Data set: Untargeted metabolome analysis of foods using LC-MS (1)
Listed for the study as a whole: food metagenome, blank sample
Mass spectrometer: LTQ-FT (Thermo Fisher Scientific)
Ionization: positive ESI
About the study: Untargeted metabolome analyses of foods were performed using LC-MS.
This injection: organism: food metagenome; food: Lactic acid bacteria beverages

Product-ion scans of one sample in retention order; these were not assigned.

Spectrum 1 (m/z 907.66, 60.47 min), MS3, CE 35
670.505 207
672.513 688
683.583 156
711.731 272
765.519 269
781.340 174
801.183 256
844.318 160
869.814 180
882.570 283
893.308 999

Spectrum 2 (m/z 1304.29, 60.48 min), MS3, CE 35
1049.344 999

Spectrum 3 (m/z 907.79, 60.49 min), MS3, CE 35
264.913 282
432.823 372
597.404 163
615.893 361
674.289 214
737.594 686
781.706 150
783.424 491
800.274 600
801.670 264
826.808 999
844.605 600
849.907 442
850.939 269
870.079 276
872.356 833
872.968 430
882.477 236
893.773 258

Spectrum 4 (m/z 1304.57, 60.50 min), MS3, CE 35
567.441 157
584.279 192
623.294 665
844.109 296
907.806 336
965.984 254
993.377 999
1117.728 462
1206.741 175
1259.546 284

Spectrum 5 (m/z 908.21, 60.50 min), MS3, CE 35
383.897 65
426.518 146
439.409 245
575.062 104
597.733 106
625.352 156
644.329 279
685.168 66
709.547 166
737.708 227
757.934 320
767.205 174
782.534 133
783.459 168
788.545 118
801.612 999
844.634 586
849.780 520
850.563 483
869.566 493
870.332 816
875.696 421
883.341 290

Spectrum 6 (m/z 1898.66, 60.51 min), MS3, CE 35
808.141 67
1527.206 40
1687.495 33
1718.620 120
1744.122 66
1770.663 90
1771.446 160
1774.903 36
1797.303 52
1817.301 223
1832.225 192
1844.527 167
1854.645 124
1857.278 56
1858.664 36
1861.261 47
1863.156 40
1867.140 71
1867.994 47
1869.680 41
1878.496 238
1881.191 113
1882.477 33
1884.181 40
1885.660 65
1889.445 52
1893.792 999
1895.057 90

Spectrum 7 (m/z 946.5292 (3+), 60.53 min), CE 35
731.016 73
907.401 278
1048.311 73
1198.928 85
1235.924 109
1303.921 68
1843.229 72
1844.992 503
1853.897 169
1894.437 94
1907.841 90
1908.855 122
1914.978 76
1917.427 150
1922.520 109
1923.486 131
1939.156 68
1939.981 106
1943.504 69
1945.548 114
1962.687 184
1966.677 65
1980.251 379
1981.907 439
1984.356 999
1986.687 137
1994.047 301
1998.790 300

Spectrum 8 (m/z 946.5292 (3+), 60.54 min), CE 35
731.426 55
787.797 37
843.836 43
844.516 54
849.931 68
907.898 320
1048.960 53
1112.794 44
1199.931 75
1304.511 64
1305.196 43
1924.086 75
1943.502 88
1948.966 232
1950.308 61
1968.602 50
1969.768 71
1977.352 130
1978.042 124
1980.649 72
1982.608 54
1984.298 117
1985.328 52
1989.727 70
1992.783 80
1994.260 124
1998.450 999
1999.397 136

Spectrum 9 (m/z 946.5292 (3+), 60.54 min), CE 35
731.403 121
732.257 112
860.286 94
908.082 756
1049.493 123
1121.493 106
1152.814 117
1200.405 151
1305.175 407
1378.605 106
1883.504 999
1918.156 89
1941.141 91
1945.046 109
1955.975 101
1962.781 106
1965.630 113
1967.179 202
1973.786 165
1975.215 106
1976.845 84
1978.699 235
1981.094 431
1981.907 977
1990.128 129
1990.996 357
1992.650 209
1999.183 170

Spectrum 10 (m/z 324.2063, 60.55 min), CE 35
212.121 27
268.155 999

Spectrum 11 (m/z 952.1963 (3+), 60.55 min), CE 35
1835.531 101
1886.952 81
1901.563 93
1907.641 126
1913.921 91
1920.026 346
1930.980 70
1932.141 105
1933.743 95
1935.071 67
1941.197 602
1947.662 70
1949.544 594
1950.370 236
1954.182 297
1966.305 115
1981.725 281
1982.423 282
1983.313 87
1984.077 82
1985.358 94
1987.352 125
1989.004 71
1989.997 172
1990.911 115
1995.974 999
1997.102 130
1998.649 271

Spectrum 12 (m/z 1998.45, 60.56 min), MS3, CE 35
1754.852 76
1852.752 46
1879.192 82
1886.990 38
1912.671 38
1923.534 159
1924.843 191
1926.823 412
1927.520 38
1941.630 65
1945.657 84
1947.892 59
1957.073 36
1958.820 119
1963.367 103
1964.414 64
1976.184 870
1977.221 75
1977.922 44
1982.186 301
1984.260 142
1985.047 999
1985.792 126
1987.765 36
1988.400 121
1990.573 283
1993.042 194
1996.831 42

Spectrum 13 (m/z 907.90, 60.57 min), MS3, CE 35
367.271 116
517.935 656
541.756 77
557.255 664
584.367 689
590.514 319
605.700 131
659.144 254
680.529 318
711.481 101
723.539 135
731.426 375
736.866 516
757.419 277
787.205 999
801.052 241
801.682 154
845.381 325
849.749 77
869.778 569

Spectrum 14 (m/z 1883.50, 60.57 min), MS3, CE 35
702.144 73
730.373 63
1479.433 66
1571.242 167
1600.611 77
1644.596 256
1752.428 104
1767.904 108
1800.629 301
1802.292 113
1804.612 65
1821.140 105
1827.086 129
1828.072 229
1831.383 136
1832.977 155
1841.026 82
1848.579 162
1849.320 142
1851.832 280
1854.616 148
1855.512 176
1859.808 177
1860.999 134
1867.919 102
1870.893 450
1872.567 999
1874.685 699

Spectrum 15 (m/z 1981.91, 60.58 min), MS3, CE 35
1793.868 149
1859.857 238
1868.703 157
1874.820 230
1877.767 167
1880.815 184
1882.850 736
1891.508 253
1895.067 146
1903.854 296
1919.474 353
1926.017 202
1927.206 616
1929.494 309
1940.808 306
1946.803 318
1949.009 999
1951.086 138
1953.979 328
1954.839 311
1955.809 156
1961.009 958
1962.125 147
1964.079 212
1967.761 148
1968.621 172
1973.928 174
1976.614 157

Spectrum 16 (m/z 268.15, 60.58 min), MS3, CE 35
212.111 999
252.138 68

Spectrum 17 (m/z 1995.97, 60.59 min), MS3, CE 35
1879.233 81
1883.594 138
1891.404 47
1897.697 45
1931.083 283
1932.333 66
1934.009 89
1935.261 73
1937.523 985
1939.314 37
1940.725 148
1943.800 999
1954.457 56
1958.918 246
1961.644 40
1966.484 241
1967.855 55
1971.994 161
1977.762 135
1979.071 74
1980.862 275
1982.518 43
1983.200 101
1985.066 33
1986.749 106
1991.101 105
1992.025 283
1992.998 110

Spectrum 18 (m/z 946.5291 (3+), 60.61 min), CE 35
730.773 102
908.020 279
1200.253 123
1889.095 869
1898.847 95
1907.037 130
1908.686 247
1917.365 385
1928.153 174
1935.876 279
1939.053 106
1944.187 233
1948.406 255
1951.879 999
1953.090 94
1959.454 155
1964.362 111
1965.073 149
1965.845 128
1968.148 855
1973.860 215
1978.794 158
1980.722 466
1987.084 167
1990.664 97
1991.668 233
1997.579 191
1998.935 314

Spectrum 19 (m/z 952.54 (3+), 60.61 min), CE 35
1823.028 65
1837.021 103
1840.177 75
1860.430 73
1874.474 81
1917.377 679
1920.883 133
1929.302 135
1932.914 68
1937.568 182
1945.607 776
1949.081 99
1956.353 197
1965.805 111
1970.186 88
1973.826 138
1978.218 70
1979.842 405
1982.688 293
1984.201 84
1985.895 84
1988.164 449
1988.904 158
1989.662 76
1990.397 72
1991.203 277
1993.892 999
1995.068 133

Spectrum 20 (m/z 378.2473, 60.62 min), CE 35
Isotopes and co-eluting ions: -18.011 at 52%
125.123 53
127.057 110
127.959 56
139.004 190
153.065 108
161.135 189
167.022 76
170.889 94
184.933 132
192.158 60
193.026 86
194.843 56
207.249 140
216.819 59
225.090 70
234.216 166
248.212 131
251.126 208
289.092 109
306.339 113
317.742 105
328.890 348
332.282 77
334.199 84
342.823 999
360.245 734
360.999 541
369.859 86

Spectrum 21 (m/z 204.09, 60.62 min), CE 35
84.053 21
95.965 164
96.952 22
113.973 619
125.964 488
126.946 94
137.922 207
143.935 999
150.068 88
155.955 160
161.980 39
167.955 991
174.117 40
186.091 615
187.024 26

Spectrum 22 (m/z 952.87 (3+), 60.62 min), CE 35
1771.953 42
1876.383 41
1888.599 45
1899.587 146
1912.274 61
1920.147 55
1926.655 40
1927.568 42
1931.676 157
1939.161 90
1948.337 117
1950.869 140
1954.558 103
1958.842 90
1962.640 67
1964.638 46
1973.270 280
1973.951 40
1978.846 104
1981.425 127
1982.427 85
1983.613 45
1985.990 120
1992.976 149
1993.857 229
1997.789 90
1999.303 999
1999.959 77

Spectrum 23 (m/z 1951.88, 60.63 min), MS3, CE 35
1512.618 47
1686.274 78
1845.395 46
1849.698 419
1857.408 45
1858.909 54
1861.573 69
1866.901 317
1890.424 31
1891.640 31
1895.440 54
1912.560 83
1914.451 54
1918.208 183
1919.706 42
1926.323 37
1927.328 154
1928.948 74
1929.557 177
1934.059 95
1939.211 79
1940.229 43
1940.930 212
1943.772 999
1944.808 348
1946.971 39
1949.105 384
1950.226 34

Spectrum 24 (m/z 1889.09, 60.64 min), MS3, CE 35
727.049 58
1598.163 27
1681.436 31
1715.764 28
1813.441 66
1819.693 136
1820.904 34
1830.195 37
1846.538 314
1848.840 62
1850.658 115
1851.639 73
1854.018 70
1858.635 45
1862.151 27
1863.593 28
1864.756 30
1865.540 98
1867.766 97
1871.528 88
1872.743 88
1873.609 29
1874.929 83
1877.900 130
1883.060 106
1883.770 49
1886.071 999
1887.098 530

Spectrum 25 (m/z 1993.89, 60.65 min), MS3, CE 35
1823.821 235
1889.677 215
1890.911 58
1895.177 55
1896.197 211
1917.202 68
1922.091 65
1926.814 66
1928.537 794
1930.718 87
1933.519 360
1935.800 175
1942.169 347
1945.102 114
1945.898 127
1954.438 999
1956.889 134
1963.616 181
1964.640 118
1966.238 104
1967.074 520
1970.005 67
1972.093 251
1977.242 269
1980.310 57
1981.862 223
1986.121 812
1991.794 550

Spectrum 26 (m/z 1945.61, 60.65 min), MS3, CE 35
1134.752 150
1704.337 157
1760.494 288
1775.365 316
1779.272 102
1821.104 218
1850.485 217
1867.558 767
1887.852 252
1890.185 141
1893.528 186
1894.536 112
1902.110 723
1903.289 205
1912.180 783
1913.654 343
1914.960 174
1916.110 126
1918.606 136
1921.270 123
1926.056 173
1928.855 401
1933.381 348
1936.341 999
1939.601 557
1941.856 469
1943.046 217
1943.858 240

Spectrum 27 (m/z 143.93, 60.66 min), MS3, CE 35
84.088 28
126.028 999

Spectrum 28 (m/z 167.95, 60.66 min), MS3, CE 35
110.056 776
125.991 999
137.959 484
149.850 675

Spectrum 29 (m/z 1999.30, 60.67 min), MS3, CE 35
1755.743 64
1872.134 110
1876.967 119
1894.058 71
1910.674 173
1918.952 65
1923.627 325
1944.754 219
1946.726 141
1950.911 71
1957.918 92
1961.009 242
1963.539 82
1966.169 78
1967.482 77
1969.552 179
1971.759 118
1976.833 999
1977.954 373
1980.720 461
1982.861 72
1985.414 207
1986.437 509
1988.145 100
1989.598 64
1991.569 436
1995.523 65
1997.644 80

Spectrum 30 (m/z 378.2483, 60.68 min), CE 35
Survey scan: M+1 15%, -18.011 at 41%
126.917 63
141.047 74
146.883 140
150.981 63
163.030 67
195.118 64
197.014 116
207.140 207
215.181 86
232.209 119
253.024 78
254.247 75
273.131 97
288.888 280
290.917 82
297.324 237
304.066 83
311.243 80
314.069 68
321.189 73
325.003 123
329.061 261
331.832 67
336.674 69
342.874 573
360.253 833
361.174 999
363.884 112

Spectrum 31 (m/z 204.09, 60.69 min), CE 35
95.929 105
113.904 556
125.997 477
126.942 60
137.923 261
144.028 999
144.986 103
149.911 57
155.967 240
162.032 49
168.026 966
185.987 546

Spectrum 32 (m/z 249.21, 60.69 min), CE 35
100.888 52
117.013 144
132.886 27
172.977 999
174.828 80
191.144 62
192.804 29
203.071 31
221.269 34
231.142 447

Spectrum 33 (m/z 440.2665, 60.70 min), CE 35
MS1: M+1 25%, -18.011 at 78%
169.125 52
180.908 69
213.253 380
261.068 61
267.200 213
270.143 84
277.228 165
353.051 175
365.021 211
367.147 185
372.011 154
373.075 236
383.024 92
386.872 540
390.868 102
421.901 999
423.203 33

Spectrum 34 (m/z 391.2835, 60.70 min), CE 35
123.136 107
129.841 79
140.862 91
149.007 757
149.996 542
150.954 161
166.857 149
182.006 102
182.814 103
197.115 94
223.145 107
259.918 132
262.164 95
264.994 83
267.267 144
279.075 390
280.119 999
307.185 99
324.742 151
325.382 113
328.879 173
334.162 131
343.095 951
344.102 96
356.767 540
361.045 258
374.461 649
375.458 96

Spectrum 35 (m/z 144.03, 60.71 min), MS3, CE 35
126.052 999

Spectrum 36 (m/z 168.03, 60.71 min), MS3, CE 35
79.942 70
95.792 121
98.057 155
108.120 90
109.956 999
121.946 413
125.925 873
126.898 204
138.022 776
149.981 728

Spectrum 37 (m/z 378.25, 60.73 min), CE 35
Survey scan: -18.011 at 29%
112.963 95
122.896 114
126.864 77
130.974 74
145.004 152
181.016 67
191.127 120
201.032 97
225.287 104
240.848 71
246.056 71
265.169 133
274.807 94
276.135 87
288.309 114
289.131 147
291.358 209
297.338 164
298.221 163
313.167 77
325.045 136
328.374 120
329.008 127
342.962 724
357.072 192
360.259 764
361.265 999
368.809 111

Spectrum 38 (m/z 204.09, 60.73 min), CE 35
83.974 21
95.927 127
113.964 491
125.941 599
126.912 73
138.023 193
143.913 994
144.985 135
150.040 75
156.036 163
162.155 55
167.996 999
186.071 491
187.052 24

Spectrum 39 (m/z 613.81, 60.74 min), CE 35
185.120 202
449.141 265
474.889 104
483.916 503
526.154 145
541.978 130
566.740 231
569.388 999
596.432 289
604.107 724

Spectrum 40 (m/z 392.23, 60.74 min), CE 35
145.183 334
147.007 303
149.015 999
149.915 561
158.903 246
165.055 559
167.916 494
193.176 142
198.937 406
224.848 118
229.090 119
251.065 130
260.264 183
279.185 373
279.963 344
289.201 126
290.219 118
302.142 522
303.339 109
307.070 149
313.382 250
314.306 75
342.070 348
343.053 830
356.944 576
361.443 226
374.228 995
374.877 817

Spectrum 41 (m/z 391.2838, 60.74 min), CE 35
123.003 188
149.010 999
149.886 146
153.045 70
161.087 66
166.945 102
167.895 183
202.798 90
219.018 63
255.236 97
263.156 83
265.225 77
278.001 70
280.041 164
285.069 66
289.045 62
313.219 86
314.931 73
334.270 71
341.124 109
342.674 64
343.385 328
347.189 151
356.246 265
357.147 224
374.132 687
374.874 561
382.875 332

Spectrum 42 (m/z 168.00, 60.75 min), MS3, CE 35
79.900 129
98.002 39
99.190 110
109.057 118
110.039 857
121.832 182
126.005 659
137.744 52
138.356 52
149.975 999

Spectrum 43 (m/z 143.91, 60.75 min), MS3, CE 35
95.952 86
125.948 999

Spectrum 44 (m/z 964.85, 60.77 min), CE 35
742.357 222
813.444 142
859.003 253
862.308 620
898.988 155
907.131 152
908.540 517
940.837 276
950.658 999
955.189 167

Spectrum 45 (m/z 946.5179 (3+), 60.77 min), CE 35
896.662 79
1819.999 68
1859.901 52
1901.643 45
1903.526 57
1920.295 342
1921.339 175
1927.327 50
1933.941 65
1939.151 60
1946.058 68
1949.211 53
1951.119 498
1953.577 72
1958.979 299
1959.845 235
1964.729 56
1966.240 420
1967.988 140
1984.298 999
1990.372 189
1991.225 51
1993.495 250
1994.268 181
1995.736 188
1997.351 53
1998.172 45
1999.049 384

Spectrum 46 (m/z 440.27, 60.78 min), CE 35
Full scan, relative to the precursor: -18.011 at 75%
313.205 221
387.358 388
412.490 999
423.021 350
431.495 283

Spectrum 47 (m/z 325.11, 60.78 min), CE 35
211.116 33
212.000 22
228.964 27
265.206 23
268.145 999
269.219 803
271.017 33
288.938 107
307.100 223

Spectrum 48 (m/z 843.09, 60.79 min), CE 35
235.735 348
396.318 160
497.195 166
573.507 324
672.986 180
686.720 306
722.846 999
777.026 871

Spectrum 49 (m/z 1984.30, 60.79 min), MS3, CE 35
1876.872 97
1879.245 141
1882.839 899
1922.518 56
1928.481 89
1930.692 50
1933.529 55
1938.377 81
1939.383 999
1940.807 128
1941.830 101
1943.556 76
1951.065 57
1953.770 52
1957.974 49
1958.711 159
1959.939 97
1963.330 321
1964.460 157
1967.657 146
1968.944 405
1969.720 258
1970.880 192
1974.969 72
1975.885 182
1977.544 300
1979.635 51
1982.787 145

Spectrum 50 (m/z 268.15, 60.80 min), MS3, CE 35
183.975 20
185.146 21
212.165 999
252.031 70

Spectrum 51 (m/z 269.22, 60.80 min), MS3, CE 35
156.331 27
185.172 29
197.243 36
212.145 279
213.058 999
253.091 98
